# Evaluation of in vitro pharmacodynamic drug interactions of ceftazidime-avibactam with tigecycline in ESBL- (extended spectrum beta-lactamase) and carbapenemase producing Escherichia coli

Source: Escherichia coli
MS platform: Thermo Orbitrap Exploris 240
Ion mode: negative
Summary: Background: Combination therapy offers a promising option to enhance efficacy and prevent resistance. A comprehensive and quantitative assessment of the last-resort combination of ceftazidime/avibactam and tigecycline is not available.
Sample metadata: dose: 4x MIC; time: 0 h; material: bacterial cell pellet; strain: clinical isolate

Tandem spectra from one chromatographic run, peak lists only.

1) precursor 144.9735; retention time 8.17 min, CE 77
41.183/20
44.998/100
53.372/20
57.296/20
58.260/18
59.014/47
67.528/19
86.669/22
113.636/19
114.707/21

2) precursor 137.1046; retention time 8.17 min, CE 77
86.680/5
87.804/5
88.617/6
102.925/6
137.105/100

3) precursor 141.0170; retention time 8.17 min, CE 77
59.014/100

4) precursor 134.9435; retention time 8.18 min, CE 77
59.014/62
61.073/25
70.887/29
92.026/100

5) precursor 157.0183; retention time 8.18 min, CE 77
59.014/100

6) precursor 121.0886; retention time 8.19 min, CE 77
65.975/6
121.089/100

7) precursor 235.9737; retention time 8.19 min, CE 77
59.014/100
73.555/10
74.695/9
107.345/9
176.714/10

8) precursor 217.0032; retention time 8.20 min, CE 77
59.014/100
174.993/34
211.173/2
217.002/10

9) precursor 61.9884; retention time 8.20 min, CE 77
45.993/8
61.988/100

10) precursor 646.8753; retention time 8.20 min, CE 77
70.676/8
156.991/100
185.270/10
221.472/8
403.329/9
557.921/10

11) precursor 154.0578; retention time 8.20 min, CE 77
48.000/100
50.734/10
56.996/11
65.100/11
95.173/9
122.194/10

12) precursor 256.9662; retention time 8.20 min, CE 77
59.014/100
105.914/12
213.892/14
216.214/13
234.820/13
234.852/12

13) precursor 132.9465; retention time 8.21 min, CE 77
59.014/100
112.963/24

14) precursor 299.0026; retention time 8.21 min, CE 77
59.014/100
117.965/18
156.196/18
201.026/59

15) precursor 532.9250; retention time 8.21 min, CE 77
59.014/100
59.643/34
71.323/32
114.668/41
141.017/97

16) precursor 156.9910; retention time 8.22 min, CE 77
59.014/100

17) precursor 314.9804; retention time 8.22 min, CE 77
53.893/36
59.014/100
109.044/38
174.993/44
215.762/32
217.004/81

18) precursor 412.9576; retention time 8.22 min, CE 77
59.014/86
78.879/57
132.068/52
177.936/64
203.060/53
209.914/54
217.003/100
240.891/50

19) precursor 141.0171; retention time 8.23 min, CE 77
59.014/100
141.018/1

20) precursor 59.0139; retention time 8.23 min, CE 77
50.494/24
59.014/100

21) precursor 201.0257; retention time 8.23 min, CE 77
59.014/100
157.036/5
159.014/1
197.805/1
201.027/6

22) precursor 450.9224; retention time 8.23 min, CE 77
59.014/100
124.898/5
156.991/25
238.827/5

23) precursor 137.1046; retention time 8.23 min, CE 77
93.035/5
93.046/5
137.105/100

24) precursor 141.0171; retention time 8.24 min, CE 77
59.014/82
60.017/100
68.970/14
79.429/15

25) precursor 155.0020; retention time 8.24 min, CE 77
63.389/88
65.122/97
75.897/100
87.212/81
89.212/85
96.567/90

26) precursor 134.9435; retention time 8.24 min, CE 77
55.117/49
60.832/47
71.845/56
72.327/62
92.026/100
107.375/50
113.295/54
130.685/46

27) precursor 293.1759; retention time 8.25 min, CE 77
113.142/8
220.146/47
221.155/100
236.105/48
261.114/8

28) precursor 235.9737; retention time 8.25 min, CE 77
59.014/100
60.691/8
64.115/8
69.121/10

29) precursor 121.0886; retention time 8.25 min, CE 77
56.117/6
56.499/6
65.822/7
73.181/6
98.236/8
119.485/6
121.089/100

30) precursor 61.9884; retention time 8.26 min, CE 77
45.994/6
61.988/100

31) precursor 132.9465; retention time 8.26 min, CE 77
59.014/100
76.083/70

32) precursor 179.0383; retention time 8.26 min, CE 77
67.241/100
79.830/80
90.577/96

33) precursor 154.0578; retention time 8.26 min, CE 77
41.469/10
47.999/100
72.736/11
75.977/12
96.005/11
113.603/14

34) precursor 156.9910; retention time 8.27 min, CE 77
59.014/100

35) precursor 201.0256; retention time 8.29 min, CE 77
59.014/100
68.070/1
157.036/5
159.017/1
201.026/8

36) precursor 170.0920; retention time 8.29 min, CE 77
42.862/20
59.176/17
72.009/42
82.588/16
107.455/18
139.632/17
153.065/100
170.092/28

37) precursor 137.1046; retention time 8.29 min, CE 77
65.845/4
78.775/6
87.134/5
91.904/5
107.397/6
137.105/100

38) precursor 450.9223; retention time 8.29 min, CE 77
59.014/100
156.991/30
238.288/23
357.832/22

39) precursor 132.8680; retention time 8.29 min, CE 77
59.014/9
65.015/9
132.868/100

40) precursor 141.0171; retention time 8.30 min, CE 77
59.014/100

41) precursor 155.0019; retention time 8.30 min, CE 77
51.639/100
53.278/86
61.609/87
65.420/88
74.213/94
75.151/92
101.602/100
108.327/93

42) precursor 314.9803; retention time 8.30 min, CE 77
50.562/63
59.014/100
69.289/62
70.621/76
76.030/67
86.526/71
217.003/84

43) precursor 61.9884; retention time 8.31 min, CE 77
45.994/6
61.988/100

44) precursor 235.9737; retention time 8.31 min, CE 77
53.838/9
59.014/100
83.728/13
105.482/11
133.704/11

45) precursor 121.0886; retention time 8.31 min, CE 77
45.520/6
121.089/100

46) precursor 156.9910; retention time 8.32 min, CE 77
59.014/100

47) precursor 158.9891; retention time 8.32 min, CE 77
59.014/100
85.921/4
115.149/4
116.929/8

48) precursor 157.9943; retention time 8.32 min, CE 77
59.011/16
59.014/91
60.017/100
81.896/14

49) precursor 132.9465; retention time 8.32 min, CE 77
55.004/68
59.014/100

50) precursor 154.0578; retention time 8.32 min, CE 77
47.999/100
68.418/15
76.058/15
83.783/13

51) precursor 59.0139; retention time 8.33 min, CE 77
59.014/100

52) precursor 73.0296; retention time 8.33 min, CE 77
62.311/8
73.030/100

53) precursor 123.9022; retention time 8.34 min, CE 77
41.504/8
42.502/8
52.298/9
52.613/7
52.982/7
53.085/9
68.793/9
84.514/8
96.086/8
123.902/100

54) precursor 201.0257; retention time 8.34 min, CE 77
47.041/1
59.014/100
157.036/8
201.025/10

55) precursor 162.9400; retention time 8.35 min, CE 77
40.894/24
46.615/18
53.992/19
54.184/22
60.324/23
61.988/100
103.284/22
143.441/22
146.551/21

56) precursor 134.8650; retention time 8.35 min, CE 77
47.952/5
63.943/4
92.025/5
134.866/100

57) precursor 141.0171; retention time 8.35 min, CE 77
59.014/100

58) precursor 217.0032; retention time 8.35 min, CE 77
56.022/2
59.014/100
174.993/27
217.003/6

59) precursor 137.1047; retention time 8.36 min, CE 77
93.035/6
93.352/5
137.105/100

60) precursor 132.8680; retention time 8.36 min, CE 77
41.253/4
65.193/4
82.477/4
95.330/5
103.426/4
119.766/5
132.868/100
